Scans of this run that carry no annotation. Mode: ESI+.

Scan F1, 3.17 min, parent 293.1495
S (over 30%): 293.150
M (5 to 30%): 261.124,275.139
W (up to 5%): 83.049,85.029,93.070,110.060,111.044,124.076,130.086,136.076,138.091,145.101,147.092,162.092,187.112,205.098,206.104,216.102,217.098,219.114,220.122,231.150,232.096,233.091,233.130,243.113,247.108,247.145,248.128,249.161,261.087,265.156,275.103,276.087,276.124

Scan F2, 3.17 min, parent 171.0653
S (over 30%): 111.044,153.055,171.065
M (5 to 30%): 83.049,89.071,95.049,97.028,125.060,157.050
W (up to 5%): 129.055,139.039,153.090

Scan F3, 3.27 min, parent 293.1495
S (over 30%): 293.150
M (5 to 30%): 130.086,136.076,261.124,275.139
W (up to 5%): 85.028,110.060,111.044,113.060,124.076,127.039,136.039,138.091,146.060,152.071,154.050,161.108,173.096,184.097,187.112,219.116,230.118,231.149,232.134,233.093,233.130,243.113,247.108,247.146,248.128,249.160,257.127,261.089,275.103,276.088,276.123

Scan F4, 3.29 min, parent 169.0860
S (over 30%): 111.044,169.086
M (5 to 30%): 95.049,97.028,109.065,123.080,151.075
W (up to 5%): 81.070,83.049

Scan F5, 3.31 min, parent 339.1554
S (over 30%): 307.128,339.156
M (5 to 30%): 261.123,275.099,279.133,289.118,293.151,303.128,304.117,321.105,321.144,322.130
W (up to 5%): 99.044,140.071,145.101,157.102,159.081,168.066,173.096,187.112,190.122,201.090,203.107,204.102,215.105,234.112,247.107,257.116,262.107,263.140,276.124,278.138,294.133,307.092,307.164,321.183

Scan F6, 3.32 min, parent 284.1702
S (over 30%): 117.055
M (5 to 30%): 89.060,133.086,161.081,267.144
W (up to 5%): 266.150

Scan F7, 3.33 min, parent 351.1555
S (over 30%): 351.156
M (5 to 30%): 120.081,301.119,319.128,333.144
W (up to 5%): 85.029,99.008,102.055,110.060,111.044,124.076,145.050,164.070,168.066,196.061,199.112,214.069,245.119,247.109,259.106,273.122,274.107,275.139,277.117,287.134,288.123,291.134,305.109,305.149,306.133,315.132,319.092,319.165,333.106,333.182,334.124

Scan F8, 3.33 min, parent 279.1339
S (over 30%): 279.134
M (5 to 30%): 147.092,149.023,188.107,202.123,229.097,233.128,234.113,247.108,247.144,261.123,261.160,262.108,262.143
W (up to 5%): 105.070,110.060,124.076,133.101,145.101,151.075,159.081,160.076,174.092,190.123,201.103,203.118,205.098,216.102,218.119,219.101,219.115,230.118,235.145,247.071,251.139,265.118

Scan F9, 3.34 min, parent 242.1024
S (over 30%): 168.066,200.092,242.099
M (5 to 30%): 98.060,99.044,126.055,140.071,182.081,196.097,210.077,210.110,224.092
W (up to 5%): 103.039,117.055,122.060,124.076,136.076,150.055,150.091,154.086,155.071,164.070,183.066,183.101,210.052,224.165

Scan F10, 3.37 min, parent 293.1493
S (over 30%): 293.150
M (5 to 30%): 130.086,136.076,261.124,275.139,276.123
W (up to 5%): 95.049,97.065,111.044,122.060,124.076,138.055,138.091,139.039,145.101,150.091,159.080,159.117,169.050,187.112,216.104,219.113,229.137,230.119,231.150,233.092,233.131,243.113,247.147,248.129,249.124,249.160,257.128,258.112,261.087,275.104

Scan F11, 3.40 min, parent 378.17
S (over 30%): 280.191
M (5 to 30%): 112.076,378.165

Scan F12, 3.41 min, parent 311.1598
S (over 30%): 154.050,294.133,311.161
M (5 to 30%): 124.076,126.055,136.076,138.091,143.034,149.096,233.133,238.107,248.128,251.106,251.142,261.124,265.155,266.138,275.131,279.100,279.135,293.112,293.149
W (up to 5%): 109.065,111.044,131.086,159.081,159.117,177.090,187.075,187.111,219.114,220.097,234.114,265.119,266.103,294.098

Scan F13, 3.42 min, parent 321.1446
S (over 30%): 289.118,321.145
M (5 to 30%): 229.098,243.115,261.124,271.108,277.154,303.134
W (up to 5%): 99.044,111.044,124.076,125.060,145.101,157.101,159.117,162.091,173.096,178.110,185.096,187.112,201.102,215.106,219.113,229.124,245.129,253.098,257.091,257.120,258.113,275.137,285.118,289.084,289.153,303.097,303.169,304.118

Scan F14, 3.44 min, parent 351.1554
S (over 30%): 319.129,351.156
M (5 to 30%): 87.044,164.070,273.123,274.107,291.133,301.118,305.149,333.105,333.144,334.132
W (up to 5%): 111.044,113.023,124.076,127.039,136.076,145.101,147.081,161.096,173.096,185.096,199.111,227.107,231.103,259.107,277.118,287.099,287.131,288.123,302.102,305.111,315.128,319.093,319.165,333.182

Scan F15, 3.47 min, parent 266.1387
S (over 30%): 248.128,266.139
M (5 to 30%): 139.039,188.107,199.060,216.102,230.117,234.112,248.092,252.087
W (up to 5%): 111.044,194.118,202.123,206.081,206.117,230.084,234.076

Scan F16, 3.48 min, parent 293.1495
S (over 30%): 293.150
M (5 to 30%): 233.130,247.145,261.123,275.139
W (up to 5%): 85.029,97.065,99.044,110.060,117.055,122.060,124.076,127.039,145.087,145.101,159.081,159.117,167.082,169.050,177.104,188.095,201.102,216.102,219.114,220.133,229.098,229.134,230.118,231.150,243.113,248.128,249.160,257.130,261.090,275.103,276.124

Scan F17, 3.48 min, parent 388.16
S (over 30%): 111.044,140.071,182.082,200.092,275.092,289.108,293.102,307.118,325.129,335.113,353.087,353.124,371.134
M (5 to 30%): 83.049,95.049,99.044,112.076,139.039,141.055,161.096,189.091,201.092,229.086,233.081,247.096,261.112,265.108,279.123,307.081,311.114,317.103,321.098,325.092,335.150,339.109,353.160

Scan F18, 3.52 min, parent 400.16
S (over 30%): 301.107,319.118,337.129,347.113,347.150,365.124,383.134,400.163
M (5 to 30%): 83.049,99.044,111.044,155.034,201.092,213.091,227.107,231.102,245.117,255.102,257.117,259.096,273.114,277.108,281.165,287.091,291.123,305.102,323.112,329.102,329.139,333.098,336.109,351.110,365.086,365.161,368.137,382.150

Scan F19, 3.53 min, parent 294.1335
S (over 30%): 276.122,294.133
M (5 to 30%): 138.128,216.102,230.118,248.128
W (up to 5%): 202.122,244.096,258.112,262.104,276.196

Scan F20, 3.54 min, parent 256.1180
S (over 30%): 124.076,156.102
M (5 to 30%): 96.081,102.985,122.060,125.060,135.011,138.091,139.075,150.055,157.086,164.107,182.081,192.065,196.097,224.092,224.126,238.107
W (up to 5%): 79.054,97.065,111.081,136.076,140.071,164.070,178.086,192.101,239.091

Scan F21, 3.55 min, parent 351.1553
S (over 30%): 351.156
M (5 to 30%): 116.071,124.076,168.066,186.076,228.085,256.117,273.120,287.133,291.133,301.117,305.147,316.102,319.129,319.165,333.105,333.144,334.117
W (up to 5%): 126.055,139.076,150.055,157.101,164.071,178.050,189.090,196.061,210.076,227.107,241.123,259.102,266.066,277.117,291.097,305.107,315.130,333.182

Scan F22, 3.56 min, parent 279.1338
S (over 30%): 261.124,279.134
M (5 to 30%): 233.130,247.108,247.144
W (up to 5%): 124.076,138.091,149.023,159.080,173.096,174.092,176.107,177.103,188.107,191.119,202.123,205.099,216.103,219.113,229.098,229.130,230.118,233.092,234.113,243.114,244.097,251.140,261.159,262.107,262.143

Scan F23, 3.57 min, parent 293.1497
S (over 30%): 275.139,293.150
M (5 to 30%): 136.076,140.071,204.139,247.144,248.128,261.124
W (up to 5%): 85.029,95.049,99.044,121.028,124.076,127.039,137.060,138.091,159.117,162.091,165.055,165.090,169.050,187.112,188.108,190.123,193.050,202.122,216.103,230.118,233.130,234.113,243.114,249.160,258.113,261.088,275.103,276.123

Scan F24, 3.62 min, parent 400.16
S (over 30%): 169.050,301.107,319.117,337.129,347.113,365.124,383.133,400.158
M (5 to 30%): 83.049,85.028,99.044,111.044,127.039,155.034,187.060,213.092,231.102,255.100,257.117,259.096,273.112,277.108,287.091,291.123,301.143,305.102,319.154,329.102,329.138,333.094,347.149,351.108,365.085,365.161,368.132,382.149

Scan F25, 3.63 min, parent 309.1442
S (over 30%): 263.140,277.118,291.133,309.145
M (5 to 30%): 124.076,138.091,145.101,148.112,159.117,161.096,162.091,173.096,188.107,189.054,189.090,190.086,203.104,207.114,222.113,229.085,231.114,232.096,235.111,245.119,246.113,247.095,249.123,259.108,264.123,267.135,273.118,274.106,277.082,277.154,291.170,292.117

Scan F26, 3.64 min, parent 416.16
S (over 30%): 275.091,289.107,303.086,307.117,317.102,321.097,335.113,353.123,363.107,363.145,381.115,381.156,399.124
M (5 to 30%): 187.111,201.091,215.107,217.087,229.087,231.101,243.101,245.117,247.095,257.082,261.111,273.113,275.127,285.112,293.101,303.123,317.139,335.149,339.107,345.097,345.134,349.092,367.100

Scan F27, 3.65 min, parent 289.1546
S (over 30%): 257.128,289.155
M (5 to 30%): 86.097,176.092,229.134
W (up to 5%): 242.105,271.107

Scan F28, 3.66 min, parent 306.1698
S (over 30%): 306.170
M (5 to 30%): 96.081,228.139,256.134,274.144,288.159
W (up to 5%): 86.060,110.060,119.086,139.039,143.085,151.039,156.066,173.060,177.091,179.034,182.082,183.065,191.070,200.092,200.143,205.086,207.029,214.086,225.076,228.105,239.055,242.101,246.147,257.101,260.164,273.136,274.109,288.124,288.195,289.155

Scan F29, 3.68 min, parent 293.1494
S (over 30%): 293.151
M (5 to 30%): 216.102,248.128,261.123,275.139,276.122
W (up to 5%): 93.070,95.049,109.065,119.086,120.081,123.080,129.091,131.070,136.076,138.091,145.101,159.081,159.117,163.087,170.053,173.096,176.107,187.111,219.113,230.119,233.092,233.130,234.113,240.126,243.113,244.097,247.147,257.126,261.087,275.104

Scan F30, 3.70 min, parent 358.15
S (over 30%): 89.060,133.086,277.107,295.117,305.102,323.112,323.149,326.122,341.124
M (5 to 30%): 111.044,124.076,130.086,173.095,175.075,177.113,189.090,193.085,201.091,217.087,231.101,233.117,235.095,245.080,245.118,249.112,259.096,259.134,263.092,277.143,281.102,287.092,305.138,308.113,309.097,340.141,341.159

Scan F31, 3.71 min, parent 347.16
S (over 30%): 315.134,347.161
M (5 to 30%): 241.097,242.105,283.108
W (up to 5%): 255.114,287.139

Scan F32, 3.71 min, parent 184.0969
S (over 30%): 124.076,152.071
M (5 to 30%): 110.060
W (up to 5%): 142.086,184.097

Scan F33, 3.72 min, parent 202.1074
S (over 30%): 142.086,160.097,170.081
M (5 to 30%): 96.044,100.039,100.076,114.055,128.071,142.050,156.066,202.107
W (up to 5%): 101.060,111.044,143.070

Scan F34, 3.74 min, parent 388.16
S (over 30%): 126.055,247.096,261.113,275.091,289.107,293.102,307.117,325.128,335.112,335.150,353.123,371.132
M (5 to 30%): 173.096,177.091,189.091,191.070,201.091,205.086,217.086,219.101,229.086,231.101,233.081,265.108,279.123,289.143,303.086,307.081,311.113,317.102,317.139,321.097,325.091,339.108,353.086,353.160

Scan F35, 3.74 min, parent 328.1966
S (over 30%): 117.055
M (5 to 30%): 89.060,133.086,161.081,177.112,311.170

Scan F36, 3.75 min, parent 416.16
S (over 30%): 289.108,303.086,317.102,317.139,318.278,321.097,335.112,345.133,353.124,363.107,363.145,381.118,381.156,399.124,416.158
M (5 to 30%): 175.076,201.091,213.090,215.106,231.102,243.102,247.097,257.117,261.112,271.097,273.113,275.091,285.112,293.100,303.123,307.118,331.118,335.149,345.096,349.092,367.104

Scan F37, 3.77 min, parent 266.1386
S (over 30%): 248.128,266.139
M (5 to 30%): 83.049,105.070,111.044,188.107,206.117,216.102,220.133,234.076,234.112,248.092,252.050
W (up to 5%): 101.060,129.055,139.039,145.050,157.049,174.091,206.081,216.066,248.164

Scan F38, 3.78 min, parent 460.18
S (over 30%): 109.065,201.091,215.107,231.102,255.101,259.097,273.113,283.096,301.107,303.122,319.118,329.102,333.097,333.133,343.117,347.075,347.113,361.091,361.128,365.086,365.126,375.105,379.096,379.143,389.121,393.124,397.111,397.151,407.135,411.128,425.102,425.153,442.158
M (5 to 30%): 187.076,273.077,393.081

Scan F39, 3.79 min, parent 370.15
S (over 30%): 111.044,133.050,139.039,171.065,181.050,195.065,303.108,335.113,335.150,352.140,353.121,370.152
M (5 to 30%): 85.029,87.044,93.034,99.044,101.060,109.065,121.028,153.055,169.050,243.104,257.062,261.113,289.107,289.143,292.118,306.133,307.118,317.102,317.139,320.113,334.130,338.125,352.182,353.161

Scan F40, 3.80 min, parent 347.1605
S (over 30%): 315.134,347.161
M (5 to 30%): 241.097,242.105,283.107
W (up to 5%): 255.113,287.139

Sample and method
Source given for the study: environmental samples
Acquired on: Q Exactive
Preparation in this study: Water samples extracted by solid-phase extraction (PPL), analyzed by LC-MS/MS on a Q Exactive, positive-mode data-dependent acquisition.
Setting: coral reef, Moorea
Extract: solid-phase extraction (PPL)
Material: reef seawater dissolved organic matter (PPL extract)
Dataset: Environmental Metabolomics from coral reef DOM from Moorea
